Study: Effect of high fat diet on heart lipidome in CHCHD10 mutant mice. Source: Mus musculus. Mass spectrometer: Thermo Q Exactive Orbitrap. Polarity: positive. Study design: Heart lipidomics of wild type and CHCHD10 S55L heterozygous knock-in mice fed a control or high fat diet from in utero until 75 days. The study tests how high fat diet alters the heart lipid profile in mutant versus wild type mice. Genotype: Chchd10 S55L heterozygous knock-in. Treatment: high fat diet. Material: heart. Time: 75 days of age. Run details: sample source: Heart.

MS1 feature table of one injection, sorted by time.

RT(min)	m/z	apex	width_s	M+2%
16.43	276.934	2.3e5	9	-
16.45	880.506	1.6e6	12	-
16.45	892.463	6.2e5	12	-
16.45	685.564	5.6e5	9	-
16.45	862.556	5.3e5	7	-
16.47	874.494	2.7e6	10	22
16.48	721.585	1.3e6	8	-
16.48	796.584	1.3e6	13	-
16.50	754.533	1.2e6	10	-
16.50	752.556	1.1e6	8	-
16.52	760.625	3.5e6	10	-
16.52	937.667	9.9e5	13	-
16.52	740.556	6.6e5	10	-
16.54	766.572	3.3e6	11	-
16.54	746.512	2.3e6	9	-
16.56	820.522	4.9e6	8	30
16.56	577.517	1.7e6	8	-
16.56	793.558	1.5e6	6	-
16.60	690.506	1.2e6	6	-
16.60	599.501	1.0e6	9	-
16.62	784.513	1.7e6	7	-
16.62	840.621	1.5e6	8	-
16.64	782.429	2.6e6	11	-
16.64	751.570	5.5e5	6	-
16.66	989.685	1.7e6	9	-
16.68	645.544	2.9e6	10	-
16.68	341.304	2.8e6	13	-
16.68	911.550	2.7e6	15	-
16.68	583.323	1.9e6	8	-
16.68	603.292	1.8e6	8	-
16.69	820.582	4.8e6	14	-
16.69	850.557	2.7e6	11	-
16.71	988.682	1.7e6	14	-
16.71	869.552	1.0e6	9	-
16.71	361.273	4.5e5	10	-
16.73	925.515	2.3e6	14	-
16.73	734.509	2.1e6	8	-
16.75	627.479	1.6e6	11	-
16.75	865.641	1.3e6	9	-
16.75	768.588	1.3e6	8	-
16.77	653.549	4.6e6	11	-
16.77	884.615	1.4e6	8	-
16.77	846.540	8.7e5	13	-
16.79	913.579	2.4e6	9	-
16.79	974.667	7.6e5	8	-
16.81	531.407	2.3e6	17	-
16.81	728.521	4.3e5	7	-
16.83	817.554	5.8e5	5	-
16.85	802.474	1.1e6	7	-
16.85	755.605	7.5e5	8	-
16.85	861.619	7.5e5	6	-
16.85	391.283	7.2e5	13	-
16.85	754.575	6.0e5	5	-
16.87	742.575	1.2e6	14	-
16.89	828.491	1.8e6	7	-
16.92	796.524	4.8e6	10	-
16.92	891.655	1.1e6	9	-
16.96	770.563	1.6e6	10	-
16.98	762.527	1.1e6	15	-
16.98	551.503	6.3e5	7	-
17.00	758.456	4.2e6	13	-
17.00	758.721	1.9e6	9	-
17.02	885.547	2.4e6	14	-
17.02	722.511	2.1e6	10	-
17.02	575.503	4.9e5	15	-
17.06	603.509	6.3e5	14	-
17.08	846.598	1.8e6	14	-
17.10	700.232	2.1e6	9	47
17.12	816.552	4.9e6	10	-
17.13	771.514	3.7e6	15	-
17.13	826.560	2.6e6	12	-
17.13	653.551	7.2e5	6	-
17.13	770.563	6.6e5	9	-
17.15	822.541	4.8e6	12	23
17.17	834.527	2.9e6	17	-
17.17	860.543	1.7e6	7	-
17.17	842.638	8.4e5	14	-
17.17	848.543	7.1e5	12	-
17.19	909.544	1.5e6	12	-
17.21	804.549	2.0e6	12	-
17.21	638.605	5.5e5	6	-
17.21	910.633	4.8e5	6	-
17.25	727.572	2.0e6	9	-
17.27	690.508	1.3e6	13	-
17.27	856.583	1.1e6	9	-
17.27	774.542	6.9e5	9	-
17.27	641.302	6.8e5	8	-
17.27	799.546	5.2e5	10	-
17.27	781.622	5.2e5	12	-
17.29	724.528	2.2e6	9	-
17.29	820.547	2.1e6	13	-
17.29	778.476	1.6e6	9	-
17.29	734.561	8.3e5	17	-
17.29	841.642	7.5e5	7	-
17.29	710.512	6.9e5	5	-
17.29	925.512	2.4e5	7	-
17.31	599.503	3.4e6	8	-
17.31	846.540	1.8e6	9	-
17.31	778.535	1.2e6	12	-
17.33	690.542	2.2e6	13	-
